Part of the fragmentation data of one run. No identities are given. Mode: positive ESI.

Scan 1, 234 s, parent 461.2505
90.0534 | 4; 147.1157 | 6; 175.0887 | 3; 191.1021 | 4; 201.1557 | 6; 202.0686 | 6; 217.0982 | 3; 225.8790 | 4; 232.0067 | 4; 232.9588 | 4; 232.9794 | 4; 233.0310 | 15; 233.0763 | 100; 234.0262 | 7; 234.0526 | 4; 234.0735 | 6; 248.1517 | 5; 249.1037 | 10; 249.1526 | 4; 251.1571 | 47; 252.1597 | 16; 259.0374 | 4; 263.1280 | 4; 267.1538 | 5; 271.0169 | 4; 281.1777 | 4; 297.1440 | 5; 301.1031 | 3; 311.1593 | 4; 334.2358 | 5; 337.1052 | 5; 372.2195 | 4; 401.0807 | 5; 417.2271 | 3; 445.1933 | 4; 461.2545 | 12

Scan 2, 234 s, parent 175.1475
84.9574 | 8; 107.0758 | 18; 133.0970 | 17; 175.1455 | 100

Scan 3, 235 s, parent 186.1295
109.0898 | 36; 115.0714 | 31; 136.0805 | 30; 149.1036 | 37; 163.1150 | 47; 167.1204 | 26; 167.1377 | 21; 169.0564 | 26; 176.0378 | 33; 181.1285 | 100; 182.1167 | 24

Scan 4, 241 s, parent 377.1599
105.0329 | 11; 160.9900 | 4; 163.0744 | 3; 178.9981 | 6; 197.0104 | 6; 215.0226 | 3; 258.0987 | 100; 259.0948 | 5; 260.0937 | 4; 295.0794 | 9; 313.0916 | 10

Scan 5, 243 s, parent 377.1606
105.0282 | 25; 125.0529 | 5; 149.0460 | 7; 160.9923 | 39; 161.9941 | 8; 163.0755 | 9; 173.0498 | 9; 179.0037 | 8; 180.0047 | 6; 191.0550 | 7; 197.0087 | 16; 207.0835 | 5; 210.0370 | 5; 214.9895 | 6; 215.0163 | 9; 216.0162 | 6; 219.1438 | 6; 249.1008 | 18; 255.0095 | 5; 255.0484 | 6; 258.0433 | 5; 258.0970 | 100; 258.2459 | 5; 267.1123 | 8; 268.0833 | 5; 277.0613 | 7; 295.0880 | 16; 296.0786 | 5; 313.0953 | 32; 314.0931 | 5; 336.0916 | 5; 343.1135 | 6; 359.2215 | 7; 375.1741 | 7; 375.2036 | 9; 377.1644 | 8

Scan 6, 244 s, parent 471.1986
233.0753 | 27; 234.0835 | 6; 261.1085 | 100; 262.1122 | 22

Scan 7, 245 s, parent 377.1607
160.9911 | 7; 178.9981 | 5; 197.0090 | 4; 197.0829 | 4; 215.0195 | 8; 258.0995 | 100; 259.1016 | 5; 277.0744 | 4; 295.0847 | 13; 313.0982 | 7

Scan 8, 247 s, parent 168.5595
105.0316 | 100; 106.0358 | 18; 151.0585 | 21; 155.0156 | 21; 162.9931 | 20

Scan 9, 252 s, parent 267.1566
95.0810 | 2; 105.0279 | 2; 121.0757 | 1; 123.0251 | 1; 123.0397 | 1; 133.1020 | 2; 141.1166 | 2; 165.1302 | 1; 167.0585 | 1; 167.1016 | 3; 171.1050 | 2; 175.1141 | 1; 181.1234 | 2; 212.8531 | 1; 213.0739 | 1; 215.0222 | 2; 221.0748 | 1; 225.0043 | 1; 249.1503 | 2; 250.1450 | 1; 251.0963 | 1; 255.0572 | 1; 265.1091 | 1; 265.1438 | 2; 267.1556 | 100

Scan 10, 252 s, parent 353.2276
84.0853 | 6; 93.0689 | 4; 97.0582 | 5; 105.0326 | 5; 114.0909 | 4; 161.0468 | 4; 163.0694 | 2; 175.1190 | 3; 183.1035 | 3; 209.1734 | 3; 226.0081 | 1; 239.1466 | 3; 249.1759 | 4; 255.0974 | 7; 265.0573 | 4; 289.1920 | 5; 291.1239 | 2; 327.0779 | 3; 333.1915 | 3; 333.2184 | 2; 336.2612 | 4; 347.2367 | 3; 351.2070 | 24; 353.2271 | 100

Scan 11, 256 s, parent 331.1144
105.0360 | 4; 149.0600 | 34; 150.0529 | 4; 177.0506 | 7; 177.0865 | 100; 178.0807 | 4; 195.0920 | 5; 218.1163 | 3; 293.1952 | 3; 331.1169 | 17

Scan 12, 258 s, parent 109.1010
109.0537 | 4; 109.0678 | 12; 109.1022 | 100; 109.4072 | 2

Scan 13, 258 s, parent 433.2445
111.1016 | 19; 125.0935 | 47; 163.0831 | 20; 171.0942 | 32; 181.0390 | 16; 189.1164 | 48; 227.1235 | 100; 228.1132 | 18; 228.1358 | 18; 235.0817 | 18; 239.1299 | 19; 245.0966 | 30; 245.1342 | 77; 246.1343 | 37; 248.1112 | 19; 259.1512 | 19; 277.1025 | 43; 291.1853 | 17; 295.1508 | 25; 314.1461 | 17; 348.1157 | 16; 363.1821 | 17; 374.1944 | 17; 375.1752 | 22; 378.2216 | 16; 397.2038 | 29; 415.1442 | 20; 415.1740 | 25; 415.2387 | 66; 416.2395 | 64; 417.2682 | 18; 419.1910 | 17; 431.0943 | 18; 431.1936 | 17; 431.2337 | 55; 431.2929 | 23

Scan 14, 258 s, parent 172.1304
97.0597 | 8; 105.0319 | 11; 109.0972 | 19; 137.0971 | 23; 146.9820 | 9; 150.0125 | 17; 155.1053 | 100; 155.8504 | 4; 156.0583 | 15; 156.0887 | 13; 172.1292 | 12

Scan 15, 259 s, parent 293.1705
91.0579 | 33; 93.0735 | 21; 123.0488 | 100; 138.0417 | 41; 151.0759 | 54; 165.0868 | 31; 177.0921 | 46; 183.0591 | 27; 183.0878 | 71; 209.1116 | 17; 214.9850 | 18; 231.9477 | 8; 232.1442 | 9; 233.1171 | 21; 235.0312 | 23; 235.1236 | 74; 235.2395 | 13; 269.0952 | 7; 277.2195 | 29; 285.0595 | 22

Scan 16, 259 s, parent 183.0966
93.0699 | 13; 97.9676 | 13; 98.9674 | 18; 105.0357 | 15; 107.0444 | 17; 108.0900 | 15; 159.9546 | 11; 165.0898 | 23; 183.0961 | 100

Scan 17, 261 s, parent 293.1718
93.0599 | 6; 95.0516 | 10; 107.0789 | 10; 123.0442 | 26; 123.0745 | 10; 135.0968 | 8; 156.1008 | 8; 165.0847 | 6; 165.1349 | 8; 173.0847 | 6; 177.0896 | 41; 183.0849 | 6; 183.1035 | 6; 207.0941 | 9; 234.0777 | 7; 235.0863 | 5; 235.1311 | 33; 236.1255 | 2; 240.1181 | 6; 241.1932 | 7; 273.1584 | 5; 275.1880 | 4; 277.2118 | 6; 291.1986 | 15; 293.1715 | 100

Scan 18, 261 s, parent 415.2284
97.1032 | 5; 107.0900 | 5; 125.0987 | 16; 133.0953 | 7; 163.0369 | 5; 165.0896 | 5; 189.1104 | 13; 193.1243 | 4; 195.1032 | 6; 197.0037 | 5; 227.1062 | 12; 227.1263 | 11; 229.1489 | 8; 233.0938 | 5; 235.1009 | 5; 241.1395 | 7; 259.0688 | 6; 261.0737 | 5; 261.1133 | 27; 276.2050 | 4; 286.1359 | 5; 295.1156 | 5; 309.1809 | 6; 330.0841 | 5; 359.2064 | 5; 360.0768 | 5; 364.1909 | 4; 365.0977 | 5; 377.1827 | 6; 379.1537 | 4; 397.2137 | 6; 399.2257 | 7; 413.0479 | 5; 413.1971 | 8; 413.2679 | 14; 415.2320 | 100

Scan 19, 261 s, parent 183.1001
123.0835 | 9; 141.9578 | 10; 147.9345 | 4; 159.9427 | 14; 159.9671 | 8; 164.1615 | 10; 165.0913 | 10; 165.1203 | 12; 183.0969 | 100

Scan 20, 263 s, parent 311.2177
98.0322 | 33; 99.0459 | 18; 120.0476 | 17; 125.0674 | 17; 126.0995 | 23; 133.0641 | 17; 139.1177 | 18; 149.0606 | 38; 151.1101 | 24; 155.0646 | 21; 155.0995 | 18; 156.0606 | 22; 157.1226 | 17; 163.0792 | 21; 165.1291 | 48; 167.1055 | 32; 167.1419 | 35; 183.1154 | 19; 185.1136 | 21; 189.1145 | 21; 193.1189 | 19; 209.1149 | 24; 209.1568 | 17; 220.9884 | 19; 221.1201 | 19; 223.1331 | 19; 239.1408 | 18; 274.1924 | 17; 275.1407 | 26; 276.1866 | 33; 293.2014 | 92; 294.1731 | 17; 294.2136 | 22; 295.2218 | 18; 309.1794 | 18; 311.2173 | 100

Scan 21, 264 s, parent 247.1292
132.9924 | 1; 160.9579 | 5; 169.1249 | 5; 189.0872 | 7; 195.1387 | 7; 197.0069 | 6; 201.0034 | 6; 201.0932 | 3; 211.1288 | 6; 212.1704 | 3; 219.0934 | 7; 223.0742 | 3; 227.9816 | 6; 237.1180 | 7; 247.1268 | 100

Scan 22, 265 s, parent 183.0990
93.0643 | 9; 95.0741 | 2; 97.0644 | 11; 109.1052 | 8; 122.1077 | 7; 131.9774 | 7; 141.9409 | 7; 159.9637 | 6; 161.9628 | 7; 165.0790 | 7; 165.0952 | 7; 166.0687 | 8; 177.9204 | 4; 183.0975 | 100

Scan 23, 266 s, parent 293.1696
81.0743 | 11; 87.0242 | 10; 91.0513 | 20; 93.0659 | 11; 111.0719 | 4; 112.0429 | 6; 123.0424 | 19; 151.0762 | 14; 155.1118 | 7; 163.0779 | 9; 165.0609 | 10; 166.0920 | 10; 169.1046 | 15; 177.0642 | 7; 177.0920 | 8; 183.1019 | 26; 184.1060 | 8; 187.1153 | 12; 189.1087 | 11; 210.2190 | 4; 231.1457 | 10; 233.0487 | 6; 235.1209 | 15; 239.2731 | 9; 243.0774 | 9; 243.1263 | 7; 247.0732 | 12; 253.1823 | 10; 275.2071 | 7; 277.2106 | 9; 291.1569 | 6; 293.1715 | 100

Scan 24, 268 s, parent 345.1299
105.0338 | 21; 125.0941 | 5; 148.1121 | 4; 149.0315 | 5; 149.0603 | 13; 149.0928 | 5; 150.0657 | 6; 158.1279 | 6; 163.0747 | 100; 164.0815 | 15; 165.0827 | 9; 169.1189 | 6; 178.1162 | 5; 179.0679 | 22; 183.0988 | 5; 190.9533 | 4; 195.0837 | 5; 211.0921 | 6; 211.1344 | 4; 237.1454 | 5; 239.1017 | 5; 265.2666 | 4; 267.0504 | 5; 273.1490 | 6; 273.2296 | 5; 275.2059 | 4; 291.1902 | 11; 295.2306 | 5; 300.1365 | 5; 303.1599 | 5; 309.2156 | 8; 310.2171 | 5; 311.2231 | 8; 343.1448 | 6; 343.1962 | 5; 345.1338 | 20

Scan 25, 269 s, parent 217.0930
105.0082 | 35; 113.0669 | 59; 139.0672 | 39; 174.9425 | 13; 177.0943 | 100; 183.1015 | 38; 205.0705 | 20; 215.0336 | 53

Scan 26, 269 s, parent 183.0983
77.9939 | 3; 159.9690 | 14; 165.0750 | 6; 165.0932 | 6; 183.0993 | 100

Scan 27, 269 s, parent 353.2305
114.0931 | 5; 153.0911 | 5; 157.0811 | 5; 171.0875 | 3; 183.0897 | 5; 183.1172 | 3; 209.1160 | 2; 233.0424 | 4; 233.1746 | 5; 251.1473 | 5; 263.2387 | 4; 268.9962 | 4; 277.1636 | 4; 293.1419 | 3; 295.0837 | 4; 311.1310 | 5; 313.2578 | 4; 333.2007 | 9; 335.2106 | 7; 336.2129 | 4; 337.2709 | 5; 351.1369 | 7; 351.2096 | 35; 353.2276 | 100

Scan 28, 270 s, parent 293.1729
91.0558 | 4; 93.0686 | 4; 97.0981 | 5; 111.0795 | 8; 123.0437 | 21; 124.0373 | 4; 127.1032 | 4; 147.1130 | 3; 151.0270 | 5; 151.0675 | 5; 161.1115 | 4; 164.0201 | 5; 165.0847 | 14; 177.0894 | 9; 178.9696 | 5; 179.0420 | 4; 183.0981 | 33; 193.1264 | 4; 196.9986 | 3; 205.1633 | 3; 215.0315 | 4; 223.1318 | 4; 224.1294 | 4; 231.0396 | 3; 233.0395 | 5; 233.0764 | 4; 235.1301 | 21; 247.0965 | 4; 269.0490 | 4; 275.1509 | 4; 275.1852 | 5; 277.1681 | 5; 277.2318 | 4; 291.1303 | 4; 291.1652 | 8; 293.1741 | 100

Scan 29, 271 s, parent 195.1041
82.9890 | 51; 105.0322 | 100; 106.9634 | 9; 125.1044 | 20; 134.1092 | 24; 135.1086 | 26; 149.0566 | 48; 150.0580 | 20; 159.1083 | 33; 163.0389 | 33; 177.1267 | 19; 178.1426 | 21; 195.1008 | 85

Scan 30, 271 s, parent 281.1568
85.1041 | 43; 99.0826 | 52; 105.0279 | 45; 123.1152 | 34; 143.1455 | 33; 147.0793 | 39; 152.1188 | 54; 171.0343 | 40; 175.1035 | 35; 181.1289 | 48; 183.0813 | 59; 183.1066 | 40; 191.1418 | 39; 192.0837 | 36; 194.0743 | 46; 197.0201 | 36; 197.0560 | 69; 198.0590 | 40; 199.0506 | 35; 203.1113 | 43; 209.1976 | 42; 210.1506 | 41; 211.0681 | 100; 212.0830 | 49; 224.9735 | 44; 225.0630 | 51; 225.0885 | 93; 226.0966 | 40; 245.1553 | 65; 247.1761 | 41; 247.2415 | 33; 261.1227 | 34; 263.1451 | 47; 263.1755 | 43; 265.1253 | 48; 265.2469 | 33

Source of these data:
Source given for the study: environmental samples
Instrument: maXis
Method: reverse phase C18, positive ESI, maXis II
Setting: temperate forest facility
Treatment: cadaver decomposition
Material: soil swab near human cadaver
Study: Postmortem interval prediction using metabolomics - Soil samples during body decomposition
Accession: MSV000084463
